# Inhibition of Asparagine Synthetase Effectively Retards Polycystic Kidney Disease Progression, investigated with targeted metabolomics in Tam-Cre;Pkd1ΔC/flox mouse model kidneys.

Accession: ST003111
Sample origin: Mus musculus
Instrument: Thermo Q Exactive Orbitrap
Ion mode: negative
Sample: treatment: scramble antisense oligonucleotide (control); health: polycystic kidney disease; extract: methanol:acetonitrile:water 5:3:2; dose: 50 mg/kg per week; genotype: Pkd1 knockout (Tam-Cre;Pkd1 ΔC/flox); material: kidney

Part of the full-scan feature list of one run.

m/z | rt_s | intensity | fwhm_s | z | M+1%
103.004 | 21 | 9.8e4 | 7 | - | -
80.917 | 21 | 4.1e5 | 1 | - | -
134.895 | 22 | 2.1e5 | 4 | - | -
74.025 | 22 | 3.5e5 | 1 | - | -
68.014 | 23 | 2.6e5 | 5 | - | -
109.041 | 23 | 1.3e5 | 4 | - | -
126.965 | 23 | 5.2e5 | 4 | - | -
85.004 | 23 | 1.7e5 | 5 | - | -
121.030 | 23 | 9.6e4 | 3 | - | -
74.025 | 23 | 3.5e5 | 2 | - | -
114.934 | 23 | 8.3e4 | 16 | - | -
177.968 | 23 | 1.4e5 | 2 | - | -
134.895 | 24 | 1.7e5 | 7 | - | -
117.929 | 24 | 1.7e5 | 11 | - | -
74.025 | 25 | 3.4e5 | 3 | - | -
75.009 | 25 | 4.3e5 | 3 | - | -
72.009 | 25 | 2.3e5 | 17 | - | -
85.004 | 25 | 1.7e5 | 5 | - | -
89.025 | 25 | 1.6e5 | 2 | - | -
127.001 | 26 | 2.4e5 | 2 | - | -
87.045 | 26 | 6.8e4 | 5 | - | -
115.051 | 26 | 3.4e5 | 10 | - | -
155.002 | 26 | 1.0e5 | 4 | - | -
94.981 | 26 | 1.2e5 | 5 | - | -
177.968 | 27 | 1.5e5 | 3 | - | -
127.001 | 27 | 2.4e5 | 5 | - | -
69.009 | 28 | 1.4e5 | 12 | - | -
75.009 | 29 | 4.3e5 | 2 | - | -
98.025 | 29 | 3.5e5 | 8 | - | -
68.014 | 29 | 2.8e5 | 4 | - | -
109.041 | 29 | 1.1e5 | 3 | - | -
74.025 | 29 | 3.4e5 | 3 | - | -
89.025 | 29 | 1.7e5 | 4 | - | -
85.004 | 29 | 1.6e5 | 1 | - | -
235.974 | 30 | 5.6e5 | 22 | - | -
112.986 | 30 | 9.9e4 | 5 | - | -
222.956 | 30 | 7.2e4 | 14 | - | -
134.895 | 31 | 1.7e5 | 2 | - | -
174.955 | 31 | 1.4e5 | 14 | - | -
97.041 | 31 | 2.1e5 | 6 | - | -
176.950 | 31 | 5.5e4 | 6 | - | -
74.025 | 31 | 3.6e5 | 6 | - | -
220.960 | 31 | 1.9e5 | 12 | - | -
106.041 | 31 | 9.0e4 | 6 | - | -
235.974 | 32 | 6.2e5 | 4 | - | -
78.919 | 32 | 4.3e5 | 2 | - | -
194.906 | 32 | 3.6e5 | 18 | - | -
177.968 | 32 | 2.0e5 | 7 | - | -
216.854 | 32 | 1.9e5 | 2 | - | -
546.076 | 32 | 8.9e4 | 2 | 2 | 48
176.970 | 32 | 8.1e4 | 13 | - | -
369.590 | 32 | 5.0e5 | 2 | 2 | 33
563.044 | 32 | 1.3e5 | 2 | 2 | 69
78.959 | 32 | 7.5e4 | 1 | - | -
740.187 | 32 | 5.7e4 | 2 | 1 | 25
601.009 | 32 | 5.6e4 | 1 | - | -
579.027 | 32 | 5.4e5 | 2 | 1 | 15
230.530 | 32 | 5.3e5 | 2 | 2 | 19
115.051 | 32 | 3.5e5 | 6 | - | -
371.538 | 32 | 3.1e5 | 2 | 2 | 25
289.010 | 32 | 2.9e5 | 2 | 1 | 9
462.067 | 32 | 1.6e5 | 2 | 1 | 14
113.024 | 32 | 1.3e5 | 3 | - | -
356.387 | 32 | 1.1e5 | 2 | 3 | 42
121.030 | 32 | 1.1e5 | 12 | - | -
238.969 | 32 | 6.1e4 | 13 | - | -
126.965 | 33 | 6.1e5 | 16 | - | -
80.917 | 33 | 4.6e5 | 3 | - | -
175.025 | 33 | 1.9e5 | 2 | - | -
147.030 | 33 | 4.1e5 | 1 | - | -
67.905 | 33 | 3.2e5 | 1 | - | -
196.976 | 33 | 3.1e5 | 2 | - | -
633.127 | 33 | 3.1e5 | 2 | - | -
73.029 | 33 | 2.8e5 | 1 | - | -
78.959 | 33 | 2.0e5 | 1 | - | -
281.448 | 33 | 1.6e5 | 2 | - | -
338.989 | 33 | 9.1e4 | 2 | - | -
316.060 | 33 | 9.0e4 | 2 | - | -
621.929 | 33 | 6.5e4 | 2 | 1 | 51
402.995 | 33 | 5.1e5 | 3 | - | -
505.988 | 33 | 5.1e5 | 2 | 1 | 11
742.068 | 33 | 4.7e5 | 2 | 1 | 27
280.450 | 33 | 4.1e5 | 2 | 2 | 57
304.061 | 33 | 3.8e5 | 2 | - | -
333.029 | 33 | 3.0e5 | 2 | 2 | 26
207.015 | 33 | 1.7e5 | 2 | - | -
587.030 | 33 | 1.5e5 | 2 | - | -
354.061 | 33 | 1.4e5 | 2 | - | -
554.123 | 33 | 1.2e5 | 3 | 1 | 32
158.939 | 33 | 8.5e4 | 4 | - | -
144.960 | 33 | 8.2e4 | 2 | - | -
152.986 | 33 | 7.9e4 | 2 | - | -
338.049 | 33 | 7.8e4 | 2 | - | -
604.071 | 33 | 7.2e4 | 2 | - | -
237.532 | 33 | 6.9e4 | 2 | - | -
622.069 | 33 | 6.8e4 | 2 | - | -
68.017 | 33 | 6.7e4 | 2 | - | -
476.072 | 33 | 6.7e4 | 2 | - | -
290.945 | 33 | 6.1e4 | 2 | - | -
629.135 | 33 | 6.3e5 | 2 | 1 | 20
118.023 | 33 | 6.1e5 | 1 | - | -
184.986 | 33 | 3.1e5 | 2 | - | -
351.098 | 33 | 1.9e5 | 2 | - | -
628.056 | 33 | 1.4e5 | 2 | - | -
310.531 | 33 | 1.3e5 | 2 | - | -
709.112 | 33 | 1.2e5 | 1 | 1 | 44
272.089 | 33 | 9.4e4 | 2 | - | -
276.558 | 33 | 8.6e4 | 1 | - | -
112.937 | 33 | 8.6e4 | 2 | - | -
348.001 | 33 | 8.6e4 | 2 | - | -
191.997 | 33 | 8.5e4 | 2 | - | -
426.507 | 33 | 7.9e4 | 1 | - | -
318.094 | 33 | 7.3e4 | 2 | - | -
467.091 | 33 | 7.0e4 | 1 | - | -
98.956 | 33 | 6.9e4 | 2 | - | -
195.992 | 33 | 6.2e4 | 2 | - | -
402.011 | 33 | 5.5e4 | 2 | - | -
656.075 | 33 | 5.4e4 | 2 | - | -
435.119 | 34 | 6.5e5 | 2 | 1 | 16
232.939 | 34 | 4.8e5 | 2 | - | -
75.009 | 34 | 4.4e5 | 2 | - | -
174.041 | 34 | 3.7e5 | 2 | 1 | 9
246.939 | 34 | 3.6e5 | 2 | - | -
68.014 | 34 | 3.4e5 | 5 | - | -
67.905 | 34 | 3.0e5 | 1 | - | -
210.029 | 34 | 2.9e5 | 2 | - | -
667.064 | 34 | 2.8e5 | 2 | 1 | 48
67.342 | 34 | 2.6e5 | 2 | - | -
69.009 | 34 | 1.6e5 | 9 | - | -
282.020 | 34 | 1.4e5 | 2 | - | -
218.067 | 34 | 1.2e5 | 4 | - | -
334.026 | 34 | 1.1e5 | 2 | - | -
294.940 | 34 | 9.4e4 | 2 | - | -
634.130 | 34 | 9.2e4 | 2 | - | -
224.023 | 34 | 9.0e4 | 3 | - | -
168.981 | 34 | 8.9e4 | 2 | - | -
332.031 | 34 | 7.6e4 | 2 | - | -
386.095 | 34 | 7.4e4 | 2 | - | -
536.069 | 34 | 7.1e4 | 2 | - | -
327.920 | 34 | 6.9e4 | 2 | - | -
233.958 | 34 | 6.6e4 | 1 | - | -
80.002 | 34 | 6.0e4 | 12 | - | -
304.079 | 34 | 5.7e4 | 2 | - | -
233.940 | 34 | 5.6e4 | 2 | - | -
216.945 | 34 | 5.1e5 | 2 | - | -
298.070 | 34 | 4.0e5 | 2 | 1 | 13
99.009 | 34 | 2.5e5 | 2 | - | -
202.950 | 34 | 2.0e5 | 2 | - | -
322.072 | 34 | 1.8e5 | 2 | - | -
442.017 | 34 | 1.7e5 | 2 | - | -
307.958 | 34 | 1.6e5 | 2 | - | -
272.000 | 34 | 1.5e5 | 2 | - | -
292.945 | 34 | 1.3e5 | 2 | - | -
248.935 | 34 | 1.3e5 | 2 | - | -
332.021 | 34 | 1.2e5 | 2 | - | -
588.075 | 34 | 1.1e5 | 2 | - | -
232.960 | 34 | 9.9e4 | 2 | - | -
204.945 | 34 | 9.6e4 | 2 | - | -
319.115 | 34 | 9.1e4 | 3 | - | -
364.966 | 34 | 8.7e4 | 2 | - | -
380.961 | 34 | 8.7e4 | 1 | - | -
184.955 | 34 | 8.4e4 | 2 | - | -
248.955 | 34 | 7.6e4 | 2 | - | -
306.573 | 34 | 7.2e4 | 2 | - | -
170.939 | 34 | 7.1e4 | 2 | - | -
217.945 | 34 | 6.9e4 | 2 | - | -
261.073 | 34 | 6.7e4 | 3 | - | -
249.953 | 34 | 6.3e4 | 2 | - | -
386.033 | 34 | 6.0e4 | 2 | - | -
139.001 | 34 | 6.0e4 | 1 | - | -
257.028 | 34 | 5.9e4 | 2 | - | -
247.057 | 34 | 5.7e4 | 3 | - | -
448.004 | 34 | 5.5e4 | 2 | - | -
190.036 | 34 | 5.5e4 | 2 | - | -
156.030 | 34 | 7.1e4 | 2 | - | -
99.045 | 34 | 6.0e4 | 3 | - | -
319.044 | 34 | 1.3e5 | 2 | - | -
344.916 | 34 | 9.5e4 | 1 | - | -
783.159 | 34 | 6.8e4 | 1 | - | -
236.978 | 34 | 6.3e4 | 2 | - | -
283.070 | 34 | 5.6e4 | 2 | - | -
598.036 | 34 | 5.6e4 | 1 | - | -
289.033 | 35 | 4.6e5 | 3 | 1 | 12
270.932 | 35 | 4.5e5 | 1 | - | -
709.122 | 35 | 2.6e5 | 2 | - | -
558.064 | 35 | 2.5e5 | 2 | 1 | 20
243.028 | 35 | 1.9e5 | 2 | - | -
523.999 | 35 | 1.7e5 | 2 | - | -
231.028 | 35 | 1.5e5 | 2 | - | -
214.996 | 35 | 1.0e5 | 2 | - | -
88.988 | 35 | 8.7e4 | 4 | - | -
212.910 | 35 | 7.8e4 | 1 | - | -
431.036 | 35 | 7.4e4 | 1 | - | -
174.947 | 35 | 7.4e4 | 2 | - | -
303.943 | 35 | 7.1e4 | 2 | - | -
65.999 | 35 | 6.9e4 | 2 | - | -
168.028 | 35 | 6.1e4 | 2 | - | -
482.102 | 35 | 3.6e5 | 2 | 1 | 17
322.045 | 35 | 2.9e5 | 2 | - | -
300.049 | 35 | 2.4e5 | 3 | - | -
103.004 | 35 | 2.2e5 | 4 | - | -
356.999 | 35 | 1.8e5 | 2 | - | -
336.062 | 35 | 1.2e5 | 2 | - | -
388.942 | 35 | 8.1e4 | 1 | - | -
319.566 | 35 | 7.9e4 | 1 | - | -
393.992 | 35 | 5.8e4 | 1 | - | -
343.020 | 35 | 4.8e5 | 2 | - | -
266.005 | 35 | 3.0e5 | 2 | - | -
305.028 | 35 | 2.8e5 | 2 | - | -
261.038 | 35 | 1.3e5 | 3 | - | -
209.013 | 35 | 1.1e5 | 3 | - | -
248.023 | 35 | 8.8e4 | 1 | - | -
315.081 | 35 | 7.9e4 | 1 | - | -
230.991 | 35 | 6.9e4 | 1 | - | -
309.088 | 36 | 5.5e5 | 2 | - | -
305.045 | 36 | 3.8e5 | 2 | - | -
333.059 | 36 | 3.0e5 | 3 | - | -
318.060 | 36 | 2.7e5 | 2 | - | -
366.960 | 36 | 1.6e5 | 2 | - | -
326.989 | 36 | 1.3e5 | 1 | - | -
299.943 | 36 | 1.3e5 | 1 | - | -
371.015 | 36 | 1.2e5 | 1 | - | -
293.028 | 36 | 1.0e5 | 1 | - | -
446.996 | 36 | 9.7e4 | 1 | - | -
239.034 | 36 | 8.1e4 | 2 | - | -
282.916 | 36 | 6.2e4 | 1 | - | -
292.923 | 36 | 6.0e5 | 1 | - | -
111.009 | 36 | 5.2e5 | 2 | - | -
203.067 | 36 | 3.9e5 | 2 | - | -
253.050 | 36 | 3.4e5 | 2 | - | -
585.077 | 36 | 3.3e5 | 1 | - | -
523.058 | 36 | 3.2e5 | 2 | - | -
640.140 | 36 | 2.4e5 | 2 | - | -
314.905 | 36 | 2.2e5 | 1 | - | -
208.962 | 36 | 2.1e5 | 2 | - | -
547.121 | 36 | 2.0e5 | 3 | - | -
204.004 | 36 | 2.0e5 | 2 | - | -
367.065 | 36 | 1.9e5 | 1 | - | -
185.057 | 36 | 1.8e5 | 3 | - | -
216.928 | 36 | 1.7e5 | 2 | - | -
382.100 | 36 | 1.7e5 | 2 | - | -
298.060 | 36 | 1.6e5 | 2 | - | -
237.942 | 36 | 1.6e5 | 2 | - | -
683.054 | 36 | 1.6e5 | 1 | - | -
487.100 | 36 | 1.5e5 | 2 | - | -
188.056 | 36 | 1.3e5 | 2 | - | -
260.089 | 36 | 1.3e5 | 3 | - | -
495.042 | 36 | 1.2e5 | 2 | - | -
533.106 | 36 | 1.2e5 | 3 | - | -
372.081 | 36 | 1.0e5 | 1 | - | -
289.115 | 36 | 9.9e4 | 2 | - | -
303.131 | 36 | 8.3e4 | 2 | - | -
363.982 | 36 | 8.1e4 | 1 | - | -
560.140 | 36 | 6.9e5 | 2 | 1 | 18
196.895 | 36 | 6.5e5 | 2 | - | -
193.035 | 36 | 5.1e5 | 2 | - | -
230.007 | 36 | 4.6e5 | 2 | - | -
279.567 | 36 | 3.5e5 | 3 | - | -
290.099 | 36 | 2.7e5 | 2 | - | -
384.037 | 36 | 2.7e5 | 1 | - | -
261.109 | 36 | 2.4e5 | 2 | - | -
318.077 | 36 | 2.3e5 | 2 | - | -
98.974 | 36 | 2.3e5 | 2 | - | -
572.080 | 36 | 2.3e5 | 1 | - | -
131.035 | 36 | 2.2e5 | 3 | - | -
261.029 | 36 | 2.0e5 | 2 | - | -
271.105 | 36 | 2.0e5 | 2 | - | -
297.005 | 36 | 1.9e5 | 1 | - | -
378.013 | 36 | 1.8e5 | 2 | - | -
342.060 | 36 | 1.6e5 | 1 | - | -
188.866 | 36 | 1.6e5 | 2 | - | -
176.056 | 36 | 1.6e5 | 2 | - | -
258.038 | 36 | 1.4e5 | 2 | - | -
154.928 | 36 | 1.3e5 | 2 | - | -
317.110 | 36 | 1.3e5 | 2 | - | -
251.989 | 36 | 1.3e5 | 2 | - | -
337.125 | 36 | 1.1e5 | 2 | - | -
519.053 | 36 | 9.7e4 | 1 | - | -
480.077 | 36 | 7.6e4 | 1 | - | -
206.002 | 36 | 6.9e4 | 1 | - | -
256.949 | 36 | 6.9e5 | 1 | - | -
129.019 | 36 | 6.8e5 | 2 | - | -
280.036 | 36 | 6.8e5 | 3 | - | -
178.894 | 36 | 6.3e5 | 1 | - | -
208.986 | 36 | 6.2e5 | 2 | - | -
176.896 | 36 | 5.9e5 | 1 | - | -
163.840 | 36 | 5.0e5 | 1 | - | -
211.001 | 36 | 5.0e5 | 2 | - | -
71.014 | 36 | 4.4e5 | 2 | - | -
230.997 | 36 | 4.4e5 | 1 | - | -
162.842 | 36 | 4.3e5 | 2 | - | -
165.837 | 36 | 4.2e5 | 1 | - | -
233.047 | 36 | 4.2e5 | 1 | - | -
396.115 | 36 | 3.9e5 | 2 | - | -
228.993 | 36 | 3.9e5 | 1 | - | -
137.892 | 36 | 3.6e5 | 2 | - | -
231.099 | 36 | 3.6e5 | 2 | - | -
329.112 | 36 | 3.0e5 | 2 | - | -
460.028 | 36 | 2.9e5 | 1 | - | -
180.842 | 36 | 2.9e5 | 2 | - | -
209.030 | 36 | 2.9e5 | 1 | - | -
241.012 | 36 | 2.9e5 | 2 | - | -
210.983 | 36 | 2.8e5 | 1 | - | -
380.062 | 36 | 2.7e5 | 1 | - | -
231.992 | 36 | 2.6e5 | 1 | - | -
105.019 | 36 | 2.3e5 | 2 | - | -
267.072 | 36 | 2.3e5 | 1 | - | -
113.024 | 36 | 2.0e5 | 2 | - | -
337.056 | 36 | 2.0e5 | 2 | - | -
159.066 | 36 | 2.0e5 | 2 | - | -
92.928 | 36 | 1.8e5 | 2 | - | -
142.999 | 36 | 1.8e5 | 1 | - | -
559.178 | 36 | 1.7e5 | 2 | - | -
94.925 | 36 | 1.6e5 | 2 | - | -
301.024 | 36 | 1.5e5 | 1 | - | -
138.890 | 36 | 1.5e5 | 2 | - | -
250.973 | 36 | 1.5e5 | 2 | - | -
223.927 | 36 | 1.3e5 | 2 | - | -
275.125 | 36 | 1.3e5 | 2 | - | -
164.838 | 36 | 1.3e5 | 1 | - | -
162.041 | 36 | 1.3e5 | 1 | - | -
502.031 | 36 | 1.1e5 | 2 | - | -
222.969 | 36 | 9.8e4 | 1 | - | -
593.144 | 37 | 5.3e5 | 1 | - | -
88.040 | 37 | 5.1e5 | 2 | - | -
144.030 | 37 | 5.1e5 | 1 | - | -
294.029 | 37 | 4.8e5 | 1 | - | -
241.060 | 37 | 4.4e5 | 1 | - | -
478.090 | 37 | 3.6e5 | 1 | - | -
125.001 | 37 | 3.5e5 | 1 | - | -
153.869 | 37 | 3.5e5 | 2 | - | -
245.114 | 37 | 3.4e5 | 1 | - | -
164.840 | 37 | 3.2e5 | 2 | - | -
131.046 | 37 | 3.0e5 | 1 | - | -
175.989 | 37 | 2.9e5 | 2 | - | -
155.002 | 37 | 2.9e5 | 2 | - | -
163.061 | 37 | 2.9e5 | 1 | - | -
174.017 | 37 | 2.8e5 | 1 | - | -
145.014 | 37 | 2.5e5 | 1 | - | -
530.106 | 37 | 2.5e5 | 1 | - | -
259.130 | 37 | 2.4e5 | 2 | - | -
287.052 | 37 | 2.1e5 | 1 | - | -
242.034 | 37 | 2.1e5 | 1 | - | -
348.037 | 37 | 1.8e5 | 2 | - | -
112.040 | 37 | 1.7e5 | 2 | - | -
99.926 | 37 | 1.7e5 | 1 | - | -
299.100 | 37 | 1.6e5 | 1 | - | -
98.967 | 37 | 1.6e5 | 2 | - | -
126.020 | 37 | 1.6e5 | 1 | - | -
316.012 | 37 | 1.4e5 | 2 | - | -
289.141 | 37 | 1.4e5 | 2 | - | -
167.834 | 37 | 1.4e5 | 1 | - | -
207.051 | 37 | 1.4e5 | 1 | - | -
190.018 | 37 | 1.3e5 | 2 | - | -
494.093 | 37 | 1.1e5 | 1 | - | -
212.999 | 37 | 9.8e4 | 1 | - | -
116.035 | 37 | 6.7e5 | 2 | - | -
300.040 | 37 | 6.2e5 | 1 | 1 | 13
302.136 | 37 | 5.5e5 | 2 | - | -
345.087 | 37 | 5.3e5 | 1 | - | -
288.066 | 37 | 4.7e5 | 1 | - | -
322.072 | 37 | 4.6e5 | 1 | - | -
587.119 | 37 | 4.4e5 | 2 | - | -
76.519 | 37 | 4.1e5 | 2 | - | -
318.042 | 37 | 3.2e5 | 1 | - | -
164.012 | 37 | 2.9e5 | 1 | - | -
363.098 | 37 | 2.8e5 | 1 | - | -
669.135 | 37 | 2.7e5 | 1 | - | -
178.844 | 37 | 2.5e5 | 2 | - | -
261.007 | 37 | 2.3e5 | 1 | - | -
488.059 | 37 | 2.3e5 | 1 | - | -
260.071 | 37 | 2.2e5 | 1 | - | -
72.993 | 37 | 2.0e5 | 2 | - | -
363.990 | 37 | 1.9e5 | 1 | - | -
321.064 | 37 | 1.8e5 | 2 | - | -
254.078 | 37 | 1.7e5 | 1 | - | -
150.890 | 37 | 1.5e5 | 3 | - | -
203.092 | 37 | 1.4e5 | 2 | - | -
201.071 | 37 | 1.4e5 | 1 | - | -
111.020 | 37 | 1.4e5 | 2 | - | -
219.978 | 37 | 1.2e5 | 2 | - | -
261.984 | 37 | 1.0e5 | 2 | - | -
447.096 | 37 | 6.8e5 | 1 | - | -
796.226 | 37 | 6.1e5 | 1 | - | -
630.162 | 37 | 5.0e5 | 1 | - | -
331.555 | 37 | 3.5e5 | 1 | - | -
330.575 | 37 | 3.0e5 | 1 | - | -
320.056 | 37 | 2.2e5 | 1 | - | -
381.084 | 37 | 2.1e5 | 2 | - | -
468.129 | 37 | 2.0e5 | 1 | - | -
441.106 | 37 | 2.0e5 | 1 | - | -
525.119 | 37 | 1.9e5 | 1 | - | -
217.083 | 37 | 1.7e5 | 3 | - | -
301.104 | 37 | 1.7e5 | 1 | - | -
302.055 | 37 | 1.6e5 | 2 | - | -
364.082 | 37 | 1.6e5 | 1 | - | -
247.049 | 37 | 1.5e5 | 2 | - | -
362.994 | 37 | 1.3e5 | 2 | - | -
397.973 | 37 | 1.1e5 | 1 | - | -
73.791 | 37 | 9.6e4 | 1 | - | -
